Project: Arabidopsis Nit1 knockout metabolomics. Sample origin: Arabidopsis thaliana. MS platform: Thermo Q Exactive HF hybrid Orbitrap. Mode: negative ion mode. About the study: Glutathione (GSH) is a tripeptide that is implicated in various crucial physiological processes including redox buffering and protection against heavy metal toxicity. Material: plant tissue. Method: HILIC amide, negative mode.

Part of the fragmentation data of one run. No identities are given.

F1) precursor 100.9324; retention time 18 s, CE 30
peak_list = {59.0124: 0.04, 73.0279: 0.03, 100.9324: 1.00}

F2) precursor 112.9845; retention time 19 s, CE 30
peak_list = {58.3721: 0.94, 65.8532: 1.00, 86.9865: 0.85, 89.5425: 0.81, 104.5227: 0.88}

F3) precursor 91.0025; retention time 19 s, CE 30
peak_list = {56.7876: 0.94, 64.5483: 0.94, 67.8156: 0.94, 75.6529: 1.00, 79.6570: 0.91, 89.3501: 0.92}

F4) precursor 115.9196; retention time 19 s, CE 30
peak_list = {52.6117: 0.45, 55.8032: 0.43, 115.9195: 1.00}

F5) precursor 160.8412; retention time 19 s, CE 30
peak_list = {73.0282: 0.01, 160.8413: 1.00}

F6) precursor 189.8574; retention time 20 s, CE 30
peak_list = {61.9870: 0.16, 101.9506: 0.02, 143.8642: 1.00, 161.8749: 0.48, 189.8575: 0.16}

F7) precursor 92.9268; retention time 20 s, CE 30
peak_list = {54.7861: 0.11, 92.9269: 1.00}

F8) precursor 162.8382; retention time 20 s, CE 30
peak_list = {61.9870: 0.12, 162.8383: 1.00}

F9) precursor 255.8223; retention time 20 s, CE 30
peak_list = {217.8500: 0.02, 219.8452: 1.00, 255.8229: 0.04}

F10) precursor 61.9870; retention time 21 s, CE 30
peak_list = {61.9870: 1.00}

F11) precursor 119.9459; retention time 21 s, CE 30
peak_list = {54.4591: 0.02, 61.9871: 1.00, 62.6137: 0.02, 67.1269: 0.02}

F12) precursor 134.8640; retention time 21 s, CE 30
peak_list = {60.3559: 0.01, 61.8877: 0.01, 71.8030: 0.01, 134.8643: 1.00}

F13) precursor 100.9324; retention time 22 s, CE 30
peak_list = {99.9247: 0.54, 100.9037: 0.04, 100.9324: 1.00, 100.9597: 0.09}

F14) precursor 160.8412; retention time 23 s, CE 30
peak_list = {73.0282: 0.01, 160.8413: 1.00}

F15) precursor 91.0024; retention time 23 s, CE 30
peak_list = {57.3106: 1.00}

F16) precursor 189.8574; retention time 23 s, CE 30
peak_list = {61.9871: 0.16, 101.9506: 0.03, 143.8642: 1.00, 161.8749: 0.47, 189.8576: 0.15}

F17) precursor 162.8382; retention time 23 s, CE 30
peak_list = {61.9870: 0.16, 162.8383: 1.00}

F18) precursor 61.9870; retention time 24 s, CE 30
peak_list = {61.9870: 1.00}

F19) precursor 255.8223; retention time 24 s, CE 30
peak_list = {219.8452: 1.00, 255.8224: 0.05}

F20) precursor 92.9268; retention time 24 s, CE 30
peak_list = {64.7974: 0.16, 75.1999: 0.16, 92.9269: 1.00}

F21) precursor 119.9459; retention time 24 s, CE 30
peak_list = {50.4135: 0.03, 51.1451: 0.03, 61.9871: 1.00, 63.6222: 0.03, 66.4291: 0.02, 87.2682: 0.03, 111.9311: 0.03}

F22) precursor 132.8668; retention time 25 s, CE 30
peak_list = {58.8965: 0.01, 71.0126: 0.05, 115.0025: 0.05, 132.8668: 1.00}

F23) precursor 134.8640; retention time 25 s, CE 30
peak_list = {134.8643: 1.00, 134.8934: 0.14}

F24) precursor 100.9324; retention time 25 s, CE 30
peak_list = {73.0280: 0.03, 100.9324: 1.00}

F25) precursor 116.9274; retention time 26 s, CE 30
peak_list = {59.9524: 0.01, 73.0282: 0.04, 75.0336: 0.01, 99.9245: 0.16, 116.9275: 1.00}

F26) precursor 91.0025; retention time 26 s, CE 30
peak_list = {53.7053: 0.89, 74.7130: 1.00, 82.2454: 0.98}

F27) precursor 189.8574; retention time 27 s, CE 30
peak_list = {61.9870: 0.19, 101.9508: 0.02, 143.8642: 1.00, 161.8748: 0.47, 189.8576: 0.16}

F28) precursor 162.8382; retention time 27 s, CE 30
peak_list = {61.9871: 0.18, 162.8383: 1.00}

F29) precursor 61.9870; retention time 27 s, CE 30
peak_list = {61.9870: 1.00}

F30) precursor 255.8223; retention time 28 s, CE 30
peak_list = {219.8453: 1.00, 255.8226: 0.04}

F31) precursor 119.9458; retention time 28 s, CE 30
peak_list = {61.9871: 1.00, 113.9418: 0.03, 119.9467: 0.03}

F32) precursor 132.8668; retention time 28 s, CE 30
peak_list = {56.0506: 0.01, 71.0126: 0.05, 72.9919: 0.01, 115.0026: 0.09, 132.8669: 1.00}

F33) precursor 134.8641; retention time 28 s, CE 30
peak_list = {56.4071: 0.01, 59.5385: 0.01, 91.7359: 0.01, 134.8644: 1.00}

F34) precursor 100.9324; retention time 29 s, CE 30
peak_list = {59.0127: 0.01, 78.9985: 0.01, 100.9324: 1.00}

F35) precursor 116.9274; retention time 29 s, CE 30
peak_list = {73.0283: 0.03, 99.9246: 0.18, 116.9274: 1.00}

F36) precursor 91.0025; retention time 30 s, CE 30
peak_list = {50.9772: 0.94, 57.3054: 0.85, 72.6172: 0.81, 85.1926: 1.00}

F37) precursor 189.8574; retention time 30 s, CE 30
peak_list = {61.9870: 0.19, 101.9507: 0.04, 143.8643: 1.00, 161.8749: 0.50, 189.8573: 0.16}

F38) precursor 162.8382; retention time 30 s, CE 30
peak_list = {61.9871: 0.21, 162.8383: 1.00}

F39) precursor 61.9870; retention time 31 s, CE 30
peak_list = {61.9870: 1.00}

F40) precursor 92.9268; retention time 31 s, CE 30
peak_list = {56.5706: 0.14, 57.1566: 0.14, 66.6228: 0.15, 85.5361: 0.15, 92.9269: 1.00}

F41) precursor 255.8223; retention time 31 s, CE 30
peak_list = {219.8452: 1.00, 255.8223: 0.04}

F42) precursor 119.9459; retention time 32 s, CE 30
peak_list = {51.0784: 0.02, 61.9870: 1.00, 73.9682: 0.03}

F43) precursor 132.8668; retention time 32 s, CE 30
peak_list = {71.0125: 0.03, 79.0990: 0.01, 104.0368: 0.01, 115.0027: 0.09, 132.8668: 1.00}

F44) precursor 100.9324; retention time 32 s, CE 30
peak_list = {59.0126: 0.01, 60.0736: 0.01, 73.0280: 0.02, 96.9897: 0.01, 100.9324: 1.00}

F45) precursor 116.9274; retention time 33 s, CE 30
peak_list = {73.0284: 0.01, 99.9246: 0.18, 116.9274: 1.00}

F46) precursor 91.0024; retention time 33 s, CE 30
peak_list = {54.0061: 0.85, 55.0521: 0.80, 67.0005: 0.92, 69.9255: 1.00, 75.9039: 0.83, 78.9227: 0.80, 81.0990: 0.85, 84.0459: 0.82, 85.9449: 0.84, 89.0600: 0.92}

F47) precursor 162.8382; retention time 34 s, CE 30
peak_list = {61.9870: 0.23, 162.8383: 1.00}

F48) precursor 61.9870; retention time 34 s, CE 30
peak_list = {61.9870: 1.00}

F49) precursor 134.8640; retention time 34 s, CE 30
peak_list = {52.6661: 0.01, 67.9947: 0.01, 123.3356: 0.01, 134.8643: 1.00}

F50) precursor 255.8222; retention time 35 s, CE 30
peak_list = {219.8452: 1.00, 255.8221: 0.04}

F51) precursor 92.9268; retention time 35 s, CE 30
peak_list = {87.5483: 0.12, 92.9269: 1.00}

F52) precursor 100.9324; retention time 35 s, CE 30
peak_list = {73.0279: 0.02, 100.9324: 1.00}

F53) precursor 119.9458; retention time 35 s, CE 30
peak_list = {61.9870: 1.00, 98.9521: 0.03}

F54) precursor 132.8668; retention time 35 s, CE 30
peak_list = {65.9959: 0.01, 68.0029: 0.02, 71.0124: 0.02, 115.0025: 0.07, 132.8668: 1.00}

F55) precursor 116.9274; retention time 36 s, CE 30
peak_list = {73.0282: 0.02, 77.0581: 0.01, 99.9246: 0.16, 116.9274: 1.00}

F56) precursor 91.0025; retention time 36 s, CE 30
peak_list = {63.0780: 0.91, 68.0144: 0.93, 69.5537: 1.00}

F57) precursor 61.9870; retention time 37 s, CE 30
peak_list = {61.9870: 1.00}

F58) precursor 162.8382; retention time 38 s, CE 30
peak_list = {61.9870: 0.26, 116.9192: 0.01, 162.8383: 1.00}

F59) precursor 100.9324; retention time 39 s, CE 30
peak_list = {73.0282: 0.02, 100.9324: 1.00}

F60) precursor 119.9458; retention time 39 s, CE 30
peak_list = {61.9871: 1.00, 76.2898: 0.02, 77.6574: 0.03, 82.1197: 0.02, 104.0615: 0.03}
